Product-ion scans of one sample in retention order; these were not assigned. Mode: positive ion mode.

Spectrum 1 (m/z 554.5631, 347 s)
mz,intensity
535.1901,213
525.2881,399
491.2627,265
479.2172,208
240.1069,260
221.1373,453
205.0867,201
196.0847,333
188.1026,590
182.0558,435
177.1098,468
166.0884,999
160.0461,397
157.0833,262
146.0920,468
144.0786,505
137.0622,300
133.0845,720

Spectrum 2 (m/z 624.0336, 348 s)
mz,intensity
624.0332,26
622.0292,999
558.0145,50
540.0060,139
477.9884,50
475.9926,33
455.9849,25
415.9709,23
413.9765,23
393.9699,31

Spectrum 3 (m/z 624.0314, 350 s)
mz,intensity
624.0321,24
622.0286,999
558.0156,44
540.0049,124
477.9892,43
475.9922,40
455.9872,22
415.9707,30
413.9749,26
393.9700,35

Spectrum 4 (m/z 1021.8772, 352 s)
mz,intensity
502.2099,358
485.2017,254
484.2012,999
458.1822,174
431.1748,450
414.1723,206
413.1645,919
385.1745,197
357.1726,175
355.1603,174
330.1283,465
302.1344,174
284.1240,360
213.0880,182
201.0861,727
183.0762,708
173.0894,472
129.1011,192

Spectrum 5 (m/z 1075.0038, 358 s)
mz,intensity
911.4361,236
865.3916,198
812.3793,368
753.3136,270
683.3332,223
612.2976,516
542.2751,328
541.2587,818
470.2223,589
357.1822,404
342.1848,267
341.2438,196
341.1803,999
243.1127,215
242.1862,221
242.1115,382
217.0817,341
129.0994,216

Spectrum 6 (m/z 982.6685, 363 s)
mz,intensity
632.3610,243
535.7422,247
470.2600,291
429.2176,261
249.1187,259
243.1335,275
240.1311,265
215.1355,285
213.1232,299
201.1205,267
201.0888,277
189.0862,245
159.0914,606
147.1143,251
136.0762,241
130.0643,369
129.1011,999
120.0791,648

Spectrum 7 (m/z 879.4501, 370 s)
mz,intensity
226.1545,311
226.1172,232
216.0971,285
202.0824,257
201.1275,310
199.1025,230
185.0928,276
183.1098,241
170.0646,257
167.0833,506
159.0923,747
157.0937,269
156.0726,301
136.0736,932
130.0685,266
129.1009,999
120.0791,711
110.0679,340

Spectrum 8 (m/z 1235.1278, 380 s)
mz,intensity
656.3029,238
588.3131,297
489.2485,517
461.2565,246
454.2295,322
382.1319,249
376.1674,767
341.1437,547
279.1150,236
270.1078,228
229.0986,727
205.0966,246
201.1046,682
186.1249,235
159.0913,228
153.1020,405
120.0805,999
110.0706,267

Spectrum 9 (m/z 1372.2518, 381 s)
mz,intensity
1016.5304,153
588.3176,213
490.2531,199
489.2548,404
461.2567,162
454.2309,162
377.1704,256
376.1679,745
341.1458,261
261.1593,165
230.1094,232
229.0998,999
202.1081,192
201.1048,789
186.1245,149
159.0916,163
153.1017,361
120.0816,275

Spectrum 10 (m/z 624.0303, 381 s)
mz,intensity
624.0316,22
622.0293,999
558.0156,35
540.0050,114
477.9881,51
475.9919,27
455.9866,25
413.9739,21
393.9703,29

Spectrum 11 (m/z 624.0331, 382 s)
mz,intensity
622.0295,999
558.0157,50
540.0049,129
477.9883,51
475.9923,32
455.9861,24
415.9708,25
413.9759,29
393.9696,39

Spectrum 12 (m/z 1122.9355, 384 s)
mz,intensity
972.4926,187
898.4604,197
588.3210,206
489.2530,399
454.2280,259
377.1702,229
376.1683,396
341.1446,406
271.1035,199
270.1088,292
229.0992,637
201.1042,391
191.1174,196
159.0903,244
153.1020,285
129.1000,216
120.0803,999
110.0692,214

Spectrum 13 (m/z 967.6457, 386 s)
mz,intensity
598.3500,177
356.2305,214
261.1604,207
244.0935,296
243.1384,208
240.1342,218
235.1076,189
231.1716,408
228.1698,199
216.1027,219
215.1348,225
215.1013,312
187.1061,430
143.1155,214
136.0757,201
129.1012,999
120.0793,379
102.0566,194

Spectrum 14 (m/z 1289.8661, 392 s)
mz,intensity
462.1319,168
390.2006,205
357.1758,249
356.2289,344
344.1439,176
330.1281,159
326.1341,168
301.1510,155
261.1597,362
244.0927,327
243.1333,236
233.1646,303
231.1712,167
228.1703,343
215.1019,206
187.1077,309
129.1017,999
120.0814,434

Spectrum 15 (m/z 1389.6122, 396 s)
mz,intensity
974.1779,279
912.8062,227
875.1092,279
731.1460,244
713.1186,244
684.8690,312
656.3358,254
649.6070,237
397.2049,226
284.1242,809
282.1165,262
242.1472,256
225.0983,427
189.1231,358
143.1171,272
136.0753,590
129.1023,815
120.0800,999

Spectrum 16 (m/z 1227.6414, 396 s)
mz,intensity
912.4692,361
657.3257,225
397.2006,244
284.1218,634
266.1560,225
240.1000,273
231.1234,238
211.1429,261
200.1032,246
191.1193,670
189.1236,361
183.1478,348
136.0760,620
129.1025,999
120.0816,870
110.0709,412
104.0519,232
103.0532,233

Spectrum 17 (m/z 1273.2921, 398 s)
mz,intensity
1273.2889,404
974.5128,252
696.8593,265
685.3597,250
685.1133,263
677.8640,356
657.0942,263
656.5803,458
344.1624,308
284.1223,999
245.0966,263
226.1185,321
201.1246,274
189.1224,274
136.0759,549
129.1021,839
120.0804,771
110.0713,386

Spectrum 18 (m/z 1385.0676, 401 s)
mz,intensity
974.5203,422
731.3939,427
730.8881,397
713.1260,799
685.1027,559
684.8608,490
656.8466,511
302.2057,440
284.1257,999
226.1555,420
200.0971,422
191.1180,808
169.0965,431
167.0830,375
143.1176,622
136.0759,783
129.1015,715
120.0800,590

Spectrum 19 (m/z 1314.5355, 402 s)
mz,intensity
730.8940,440
713.3750,468
684.8589,363
584.8137,531
384.1846,624
354.1741,412
284.1248,969
258.1492,356
240.1343,382
231.0960,362
217.1360,390
203.0994,432
171.1108,520
136.0756,781
129.1010,818
120.0795,999
110.0711,639
102.0567,459

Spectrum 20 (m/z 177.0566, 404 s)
mz,intensity
150.0284,172
149.0253,999
122.0330,37
121.0297,308
105.0356,22
94.0371,21
93.0361,65

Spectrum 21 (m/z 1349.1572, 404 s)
mz,intensity
875.4604,259
842.4666,259
721.9103,342
685.3725,289
685.1166,425
684.6244,294
650.0929,287
649.5995,257
284.1259,724
244.0965,271
219.1171,342
217.0802,257
189.1240,530
136.0764,908
132.1015,353
129.1039,698
120.0821,999
110.0708,321

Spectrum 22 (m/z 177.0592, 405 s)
mz,intensity
150.0305,116
149.0270,999
122.0346,38
121.0314,291
93.0353,48

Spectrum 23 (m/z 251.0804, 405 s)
mz,intensity
238.9708,78
207.0380,80
205.0063,76
204.0220,116
196.0588,72
195.0179,151
194.9796,77
193.9989,90
186.0123,127
180.0025,71
166.9812,150
163.0088,139
158.0101,71
149.0270,999
143.0005,89
138.0050,69
130.0147,182
121.0312,153

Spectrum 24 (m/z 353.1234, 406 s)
mz,intensity
269.0407,50
251.0286,50
223.0498,145
209.0339,80
207.0377,68
204.0231,505
195.0176,999
186.0110,431
177.0577,62
177.0071,165
168.0005,201
149.0277,200
139.0185,130
130.0126,143
121.0072,63
112.0014,58
102.9965,52
93.9904,57

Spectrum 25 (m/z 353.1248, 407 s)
mz,intensity
269.0404,61
225.0492,52
223.0502,143
222.9964,45
209.0338,90
204.0234,354
196.0197,49
195.0180,999
186.0122,355
181.0183,65
177.0081,166
168.0008,173
149.0276,212
139.0201,73
130.0130,112
121.0085,89
112.0024,68
93.9910,77

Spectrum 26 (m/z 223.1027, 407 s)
mz,intensity
150.0310,111
149.0280,999
121.0320,104

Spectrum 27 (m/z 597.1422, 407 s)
mz,intensity
394.0765,70
393.0571,201
375.0476,97
344.1284,61
318.0797,83
317.0791,384
303.0724,75
300.0721,288
299.0682,999
287.0537,69
282.0615,150
281.0560,643
269.0397,154
251.0300,122
233.0174,217
207.0378,80
149.0274,125
120.0809,147

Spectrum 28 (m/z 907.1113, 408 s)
mz,intensity
770.3900,464
442.7412,214
258.1110,323
240.1025,558
217.1361,228
216.1016,311
213.0912,231
207.1158,305
198.0913,216
187.1465,356
129.1044,536
129.0682,360
120.0829,806
116.0720,999
110.0733,949
104.0542,211
102.0560,239
101.0735,287

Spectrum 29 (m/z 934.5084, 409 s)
mz,intensity
359.1576,294
357.1479,296
355.1642,235
258.1166,254
244.0962,251
228.1324,272
227.1056,264
217.1379,228
199.1087,300
198.1297,222
185.1655,216
185.0969,291
141.1033,258
136.0780,303
129.1035,680
120.0827,999
110.0730,430
101.0734,250

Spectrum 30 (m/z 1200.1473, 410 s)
mz,intensity
842.0916,271
727.3579,277
684.6037,273
506.2096,259
284.1205,533
261.1363,250
243.1425,279
235.1058,269
226.1227,466
219.1143,256
203.1041,332
191.1173,269
183.1512,254
136.0743,509
129.1012,999
120.0813,701
110.0705,607
103.0573,275

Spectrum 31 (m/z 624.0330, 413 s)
mz,intensity
624.0326,28
622.0298,999
558.0156,45
540.0060,136
477.9880,54
475.9940,34
455.9866,31
415.9713,26
413.9767,23
393.9707,45

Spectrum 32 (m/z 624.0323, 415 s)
mz,intensity
624.0327,24
622.0292,999
558.0156,43
540.0056,134
477.9876,64
475.9923,29
455.9847,28
413.9763,23
393.9700,25
331.9538,22

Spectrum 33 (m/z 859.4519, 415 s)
mz,intensity
707.4005,209
489.2340,206
329.1828,216
315.1892,204
258.1082,289
245.1010,221
240.0948,261
227.1001,321
212.0996,246
159.0923,535
143.1209,235
136.0757,592
130.0695,219
129.1023,999
129.0653,265
120.0798,474
116.0714,272
110.0724,270

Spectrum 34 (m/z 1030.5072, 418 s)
mz,intensity
866.4623,171
737.4180,241
707.3061,283
574.3549,318
542.2268,442
475.2867,533
431.1952,180
413.1847,201
347.2293,472
344.1638,569
246.1807,181
245.0950,726
244.0931,185
233.1646,197
159.0915,999
147.1127,279
120.0807,441
104.0528,321

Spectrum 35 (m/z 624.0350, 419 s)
mz,intensity
624.0335,22
622.0299,999
558.0162,42
540.0053,111
477.9878,50
475.9919,31
455.9860,23
413.9755,23
393.9687,37

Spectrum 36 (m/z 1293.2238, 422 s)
mz,intensity
709.3399,149
553.2505,228
470.2271,172
360.1612,170
357.1712,349
357.1367,551
319.1935,156
312.1437,149
284.1211,184
246.1066,341
244.0918,999
229.0817,191
227.0622,149
218.1510,167
173.0936,157
129.1031,167
120.0791,228
110.0703,156

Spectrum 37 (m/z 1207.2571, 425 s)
mz,intensity
943.5322,335
897.4824,311
895.4957,322
890.2358,278
581.2925,318
514.2162,294
484.2009,313
427.1815,309
383.2054,447
329.1897,342
284.1260,318
185.0900,585
159.0905,758
157.1304,300
136.0761,453
130.1059,280
129.1013,999
120.0799,924

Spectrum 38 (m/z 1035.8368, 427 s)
mz,intensity
881.4457,229
667.8363,226
589.3535,300
542.2305,227
490.2867,353
347.2270,776
344.1629,587
245.0944,678
201.1200,214
187.1060,242
185.0868,236
160.0958,221
159.0910,999
136.0744,347
130.0639,266
129.1033,372
120.0801,669
104.0534,278

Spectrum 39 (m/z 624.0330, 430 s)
mz,intensity
624.0322,27
622.0294,999
558.0154,40
540.0058,128
477.9892,45
475.9926,26
455.9859,26
415.9724,24
393.9696,33

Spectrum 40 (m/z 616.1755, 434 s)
mz,intensity
616.1755,999
614.1821,114
559.1778,83
558.1630,214
557.1593,344
556.1738,47
555.2780,44
555.1682,43
498.1493,87
442.7351,41
437.4767,45
425.0683,41
410.3099,48
363.9497,45
333.2860,45
319.1949,45
281.1320,41
129.0988,58

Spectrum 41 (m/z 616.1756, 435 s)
mz,intensity
616.1751,999
614.1774,81
559.1660,22
558.2618,8
558.1666,156
557.1630,410
556.1674,9
555.1642,21
499.1518,19
498.1492,35

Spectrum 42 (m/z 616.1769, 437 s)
mz,intensity
616.1760,999
614.1791,59
559.1682,39
558.1655,124
557.1631,336
556.1704,9
555.1671,31
543.1446,8
499.1513,11
498.1513,22

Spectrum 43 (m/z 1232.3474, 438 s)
mz,intensity
1232.3436,292
1230.3463,56
617.1764,163
616.1698,531
615.2454,54
615.2325,45
615.1666,999
614.1769,44
613.1769,68
597.1600,64
572.1760,121
571.1766,186
499.1515,53
498.1412,46
245.0815,44
136.0733,81
129.1005,71
120.0791,59

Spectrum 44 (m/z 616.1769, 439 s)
mz,intensity
616.1766,999
614.1795,64
559.1680,27
558.1658,142
557.1633,420
555.1674,25
543.1486,9
499.1518,12
498.1488,33

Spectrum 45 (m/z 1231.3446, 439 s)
mz,intensity
1231.3542,303
1229.3457,68
1213.8000,41
1171.3721,49
617.1767,133
616.1725,506
615.1670,999
614.1703,57
613.1727,56
572.1776,140
571.1753,174
498.1454,79
284.1265,48
242.1452,46
136.0788,60
129.1016,117
120.0798,110
110.0753,45

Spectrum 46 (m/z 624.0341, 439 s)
mz,intensity
622.0295,999
558.0159,41
540.0057,113
477.9873,56
475.9926,35
455.9854,25
393.9692,29

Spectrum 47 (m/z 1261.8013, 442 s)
mz,intensity
1091.6073,374
1021.5706,265
1020.5704,550
908.4865,308
907.4866,531
795.4044,284
794.4028,783
741.3231,522
631.3398,406
525.2649,311
454.2288,430
326.1705,999
315.1277,383
314.1171,850
204.1334,600
136.0753,401
129.1021,325
120.0803,362

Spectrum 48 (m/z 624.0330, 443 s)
mz,intensity
624.0325,27
622.0296,999
558.0153,46
541.0085,21
540.0052,120
477.9890,53
475.9925,38
455.9861,25
415.9721,29
413.9753,30
393.9719,33
331.9532,28

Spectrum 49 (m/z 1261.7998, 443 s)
mz,intensity
1091.6079,470
1020.5679,452
907.4846,477
795.4070,314
794.4015,651
741.3217,471
631.3379,449
525.2639,306
454.2291,548
429.1806,321
326.1704,999
315.1257,346
314.1159,474
242.1500,291
204.1337,549
183.1482,312
129.1018,367
120.0806,444

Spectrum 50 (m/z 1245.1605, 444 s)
mz,intensity
773.3394,350
761.3059,289
645.2842,356
644.2831,452
562.2145,289
520.1998,312
484.2478,999
424.2231,294
415.1649,473
320.0905,732
302.0805,643
274.0876,282
272.1698,288
258.1094,404
241.0907,286
197.1294,286
185.1278,482
120.0800,967

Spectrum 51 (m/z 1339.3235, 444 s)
mz,intensity
1182.6510,199
1021.5663,260
907.4940,183
794.4058,191
654.3424,297
633.2709,208
617.3084,193
617.1736,326
616.1707,999
475.9377,185
454.2202,287
326.1682,245
309.1920,206
220.1162,218
219.1203,293
136.0763,214
120.0787,469
104.0524,195

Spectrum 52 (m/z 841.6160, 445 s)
mz,intensity
616.1720,239
525.2616,235
478.1858,211
326.1714,405
315.1278,303
284.1972,272
249.1221,210
244.0907,453
242.1489,315
221.1272,249
215.1366,250
185.1276,211
183.1469,203
171.1120,183
136.0754,999
129.1013,450
120.0797,720
110.0719,181

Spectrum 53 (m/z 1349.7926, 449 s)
mz,intensity
772.3392,255
658.3022,532
645.2885,280
644.2815,571
485.2588,301
484.2514,999
459.2076,539
331.1706,300
330.1654,904
320.0868,234
312.1563,473
284.1606,231
276.1424,227
240.0951,249
217.0778,372
185.1280,304
136.0741,227
120.0799,590

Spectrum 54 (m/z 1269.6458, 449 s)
mz,intensity
842.4283,252
616.1651,250
454.2310,349
433.1753,263
415.1676,290
327.2379,252
284.2034,240
284.0686,240
274.0933,448
243.1397,233
227.1690,231
217.0699,252
204.1327,370
185.0922,227
136.0744,238
129.1020,297
120.0791,999
110.0704,286

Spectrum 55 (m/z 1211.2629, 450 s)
mz,intensity
772.3391,273
761.3123,271
645.2847,240
644.2797,553
562.2159,267
485.2526,242
484.2498,999
433.1736,444
416.1666,176
415.1642,676
320.0899,531
302.0801,787
284.1960,165
284.0697,313
272.1712,214
258.1075,155
185.1283,204
120.0802,401

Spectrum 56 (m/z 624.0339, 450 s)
mz,intensity
624.0316,30
622.0295,999
558.0142,38
540.0056,111
477.9874,49
475.9923,25
455.9858,26
415.9717,21
393.9702,30

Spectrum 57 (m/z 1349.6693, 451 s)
mz,intensity
772.3415,352
659.2984,236
658.3035,236
644.2813,434
616.1806,268
485.2505,266
484.2474,999
459.2068,377
331.1643,240
330.1642,723
329.1518,255
272.1678,453
258.1071,261
240.0980,361
201.1247,331
199.0705,483
173.1283,394
120.0806,323

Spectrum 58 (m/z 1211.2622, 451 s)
mz,intensity
772.3408,344
761.3123,330
645.2830,267
644.2804,664
587.2586,208
562.2158,456
485.2534,276
484.2507,970
433.1746,509
416.1675,200
415.1637,727
320.0908,600
302.0803,999
284.0699,379
272.1711,268
258.1081,259
240.0974,225
120.0805,404

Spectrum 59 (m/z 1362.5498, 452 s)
mz,intensity
919.4063,153
772.3396,183
761.3113,259
690.2715,122
645.2834,139
644.2803,419
587.2590,168
562.2165,329
485.2530,246
484.2513,999
433.1746,457
416.1670,114
415.1635,585
320.0905,480
302.0803,689
284.0704,181
272.1712,193
120.0801,155

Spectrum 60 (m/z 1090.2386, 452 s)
mz,intensity
772.3387,428
645.2828,352
644.2800,820
562.2161,391
485.2531,242
484.2508,864
433.1738,541
415.1641,604
320.0911,622
302.0803,999
284.0690,366
272.1711,234
258.1067,295
240.0969,261
185.1279,324
173.1281,231
136.0750,267
120.0802,697

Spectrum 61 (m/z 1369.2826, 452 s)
mz,intensity
761.3103,377
645.2834,182
644.2792,313
563.2139,265
562.2181,575
485.2516,206
484.2513,735
433.1735,685
416.1641,318
415.1648,946
329.1447,214
320.0898,681
302.0800,999
284.1984,200
284.0697,354
272.1718,324
240.0941,224
120.0793,230

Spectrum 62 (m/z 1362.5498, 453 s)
mz,intensity
919.4067,116
772.3372,199
762.3157,112
761.3111,274
645.2830,135
644.2800,410
587.2587,130
562.2172,345
485.2540,260
484.2510,999
433.1743,417
416.1668,111
415.1643,568
320.0905,525
302.0800,602
284.0695,188
272.1715,223
120.0804,131

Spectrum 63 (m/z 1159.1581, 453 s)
mz,intensity
616.1708,459
498.2243,551
451.2280,578
439.2292,361
354.1740,384
300.1567,542
297.1538,432
283.1444,438
282.1442,655
240.1338,334
226.1161,434
183.0760,480
169.0966,330
159.1127,338
159.0907,999
155.0826,425
129.1010,402
120.0793,632

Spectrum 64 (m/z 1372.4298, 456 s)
mz,intensity
644.2783,182
563.2216,179
562.2200,384
485.2538,234
484.2534,460
434.1770,206
433.1741,464
415.1633,999
387.1721,223
320.0909,405
304.0753,200
303.0828,258
302.0804,685
272.1677,192
258.1088,210
173.1291,196
129.1004,185
120.0825,316

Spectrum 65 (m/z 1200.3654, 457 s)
mz,intensity
1161.2163,201
570.2491,203
474.2050,347
444.1894,205
430.8786,223
392.1802,205
370.2340,199
315.1346,260
239.1552,250
226.1122,329
214.1546,223
187.0707,212
159.0903,313
136.0760,347
129.1013,999
120.0809,408
110.0722,253
104.0543,210

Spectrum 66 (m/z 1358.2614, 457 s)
mz,intensity
772.3367,168
761.3119,322
644.2811,304
587.2607,133
562.2156,283
485.2540,272
484.2499,999
434.1780,142
433.1739,367
415.1636,524
332.1989,134
320.0886,473
302.0803,651
284.0707,293
272.1712,293
258.1090,166
243.1337,166
120.0800,227

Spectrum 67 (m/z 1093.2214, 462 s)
mz,intensity
644.2784,572
587.2526,454
484.2506,997
433.1702,726
415.1648,981
367.2009,438
329.1446,442
320.0900,603
311.1336,621
302.0812,999
284.0659,719
272.1708,679
258.1075,494
185.1270,391
173.1268,610
155.0801,384
129.1007,474
120.0811,474

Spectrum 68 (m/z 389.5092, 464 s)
mz,intensity
387.9891,100
332.1329,159
331.1283,483
319.9266,108
304.1654,112
275.0685,282
271.1108,117
248.9069,103
232.0816,100
231.0769,100
227.0493,203
220.0826,95
218.0086,99
175.0145,999
158.9064,99
148.1159,109
147.0773,112
119.9612,97

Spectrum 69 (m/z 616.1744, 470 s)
mz,intensity
616.1732,999
614.1837,110
559.1680,69
558.1682,146
558.0040,65
557.1633,231
555.1685,51
437.1981,61
426.8280,47
421.9428,46
386.1082,49
378.9548,45
375.9041,50
348.8721,49
333.8159,44
246.1736,44
148.8183,48
110.0719,52

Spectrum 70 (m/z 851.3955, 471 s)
mz,intensity
499.2793,47
439.1979,50
438.1948,322
437.1936,999
258.1017,50
235.1176,61
228.1321,68
217.1357,49
198.1270,47
197.1258,42
182.0623,42
169.0926,50
159.0933,60
136.0747,141
130.1019,44
129.1016,171
120.0809,185
110.0714,43

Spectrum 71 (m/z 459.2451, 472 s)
mz,intensity
459.2483,999
436.2758,97
345.4242,93
345.0992,101
341.2328,127
291.0872,96
276.9118,83
234.9765,132
214.0732,85
203.1131,96
203.0735,91
191.0291,125
170.9042,97
141.0016,83
135.0808,98
134.9315,90
119.0805,157
96.0863,109

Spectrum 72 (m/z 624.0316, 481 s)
mz,intensity
624.0307,22
622.0293,999
558.0145,47
540.0051,127
477.9880,64
475.9926,31
455.9872,34
415.9730,22
413.9760,23
393.9693,36

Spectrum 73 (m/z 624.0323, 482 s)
mz,intensity
624.0322,26
622.0289,999
558.0136,39
540.0048,112
477.9890,49
475.9915,25
455.9858,23
413.9769,21
393.9697,28

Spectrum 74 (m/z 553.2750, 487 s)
mz,intensity
550.4548,85
385.2420,86
348.7908,97
318.0702,88
312.2477,89
311.2566,192
237.2261,89
219.2143,112
215.7840,90
196.9845,93
177.9953,88
156.0107,105
155.0111,999
137.1317,84
123.1147,103
116.1582,82
98.9846,126
77.9871,101

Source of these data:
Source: Homo sapiens
MS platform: maXis
Run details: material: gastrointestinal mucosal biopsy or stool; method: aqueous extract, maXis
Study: Human dataset
